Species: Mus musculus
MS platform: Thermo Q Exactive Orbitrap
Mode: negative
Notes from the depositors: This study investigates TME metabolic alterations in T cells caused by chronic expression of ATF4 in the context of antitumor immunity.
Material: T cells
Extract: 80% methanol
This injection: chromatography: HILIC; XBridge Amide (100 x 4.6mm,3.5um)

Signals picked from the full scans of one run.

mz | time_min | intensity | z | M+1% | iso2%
269.1031 | 3.39 | 1.5e5 | - | - | -
150.0019 | 3.39 | 1.4e5 | - | - | -
155.0715 | 3.39 | 1.3e5 | - | - | -
142.0065 | 3.39 | 1.3e5 | - | - | -
285.2434 | 3.39 | 8.4e4 | - | - | -
99.0451 | 3.39 | 7.6e4 | - | - | -
134.9435 | 3.39 | 5.7e4 | - | - | -
142.9753 | 3.39 | 4.8e4 | - | - | -
169.1234 | 3.39 | 3.1e4 | - | - | -
154.0622 | 3.39 | 2.5e4 | - | - | -
146.0248 | 3.42 | 3.3e5 | - | - | -
195.1390 | 3.42 | 1.9e5 | - | - | -
475.1611 | 3.42 | 8.2e4 | - | - | -
113.0608 | 3.42 | 8.2e4 | - | - | -
305.1606 | 3.42 | 8.0e4 | - | - | -
347.2080 | 3.42 | 7.1e4 | - | - | -
115.0037 | 3.42 | 6.8e4 | - | - | -
289.1656 | 3.42 | 6.7e4 | - | - | -
89.0025 | 3.42 | 4.9e4 | - | - | -
86.0251 | 3.42 | 4.7e4 | - | - | -
257.1030 | 3.42 | 4.5e4 | - | - | -
241.1081 | 3.42 | 4.4e4 | - | - | -
137.0607 | 3.42 | 3.8e4 | - | - | -
271.1187 | 3.42 | 3.1e4 | - | - | -
185.0819 | 3.44 | 1.5e5 | - | - | -
525.1983 | 3.44 | 1.5e5 | - | - | -
257.1759 | 3.44 | 1.2e5 | - | - | -
93.0344 | 3.44 | 8.2e4 | - | - | -
334.1412 | 3.44 | 7.3e4 | - | - | -
199.0071 | 3.44 | 6.3e4 | - | - | -
317.1608 | 3.44 | 4.6e4 | - | - | -
156.9978 | 3.44 | 4.1e4 | - | - | -
363.2028 | 3.44 | 3.7e4 | - | - | -
231.1350 | 3.47 | 4.4e5 | - | - | -
293.1759 | 3.47 | 3.0e5 | - | - | -
291.1560 | 3.47 | 1.6e5 | - | - | -
89.0274 | 3.47 | 1.2e5 | - | - | -
241.1809 | 3.47 | 1.2e5 | - | - | -
243.1601 | 3.47 | 8.3e4 | - | - | -
259.1181 | 3.47 | 7.7e4 | - | - | -
116.0759 | 3.47 | 6.1e4 | - | - | -
201.0770 | 3.47 | 4.7e4 | - | - | -
309.1709 | 3.47 | 3.9e4 | - | - | -
307.2048 | 3.47 | 3.8e4 | - | - | -
331.1401 | 3.47 | 2.6e4 | - | - | -
159.0663 | 3.50 | 2.9e5 | - | - | -
155.1079 | 3.50 | 2.1e5 | - | - | -
256.0851 | 3.50 | 1.7e5 | 2 | 33 | -
115.0765 | 3.50 | 1.4e5 | - | - | -
311.2229 | 3.50 | 1.1e5 | - | - | -
277.1449 | 3.50 | 9.6e4 | - | - | -
329.1525 | 3.50 | 6.7e4 | - | - | -
549.1382 | 3.50 | 5.0e4 | - | - | -
243.0807 | 3.50 | 2.9e4 | - | - | -
453.1325 | 3.53 | 3.9e5 | 1 | 22 | 30
734.5378 | 3.53 | 3.2e5 | 1 | 54 | 38
597.8632 | 3.53 | 3.1e5 | - | - | -
171.0123 | 3.53 | 2.3e5 | - | - | -
188.1117 | 3.53 | 2.1e5 | - | - | -
435.7066 | 3.53 | 1.9e5 | - | - | -
261.0877 | 3.53 | 9.4e4 | - | - | -
247.9736 | 3.53 | 6.9e4 | - | - | -
247.6732 | 3.53 | 6.3e4 | - | - | -
257.2122 | 3.53 | 4.6e4 | - | - | -
130.1040 | 3.53 | 4.2e4 | - | - | -
139.0149 | 3.53 | 3.5e4 | - | - | -
234.1077 | 3.53 | 3.3e4 | - | - | -
179.0827 | 3.53 | 3.0e4 | - | - | -
359.1715 | 3.53 | 2.6e4 | - | - | -
219.1027 | 3.56 | 1.9e5 | - | - | -
184.0006 | 3.56 | 1.8e5 | - | - | -
519.1488 | 3.56 | 1.8e5 | - | - | -
457.1618 | 3.56 | 1.4e5 | - | - | -
227.1654 | 3.56 | 1.4e5 | - | - | -
124.9914 | 3.56 | 1.2e5 | - | - | -
62.0213 | 3.56 | 1.0e5 | - | - | -
229.1446 | 3.56 | 1.0e5 | - | - | -
248.4911 | 3.56 | 9.6e4 | - | - | -
263.0927 | 3.56 | 6.5e4 | - | - | -
199.0612 | 3.56 | 5.4e4 | - | - | -
93.0095 | 3.56 | 3.8e4 | - | - | -
183.0663 | 3.56 | 3.3e4 | - | - | -
179.0563 | 3.56 | 3.3e4 | - | - | -
227.1036 | 3.56 | 2.9e4 | - | - | -
206.0824 | 3.56 | 2.4e4 | - | - | -
449.1506 | 3.59 | 2.2e5 | - | - | -
84.9515 | 3.59 | 1.8e5 | - | - | -
258.1532 | 3.59 | 1.4e5 | - | - | -
129.0194 | 3.59 | 9.2e4 | - | - | -
673.4860 | 3.59 | 6.1e4 | - | - | -
167.0350 | 3.59 | 5.8e4 | - | - | -
283.1916 | 3.59 | 5.5e4 | - | - | -
243.0985 | 3.59 | 4.1e4 | - | - | -
247.1189 | 3.59 | 3.4e4 | - | - | -
239.0772 | 3.59 | 3.3e4 | - | - | -
162.0561 | 3.59 | 3.3e4 | - | - | -
267.0905 | 3.59 | 2.7e4 | - | - | -
254.0800 | 3.62 | 1.7e5 | - | - | -
215.1290 | 3.62 | 1.2e5 | - | - | -
521.1073 | 3.62 | 1.0e5 | - | - | -
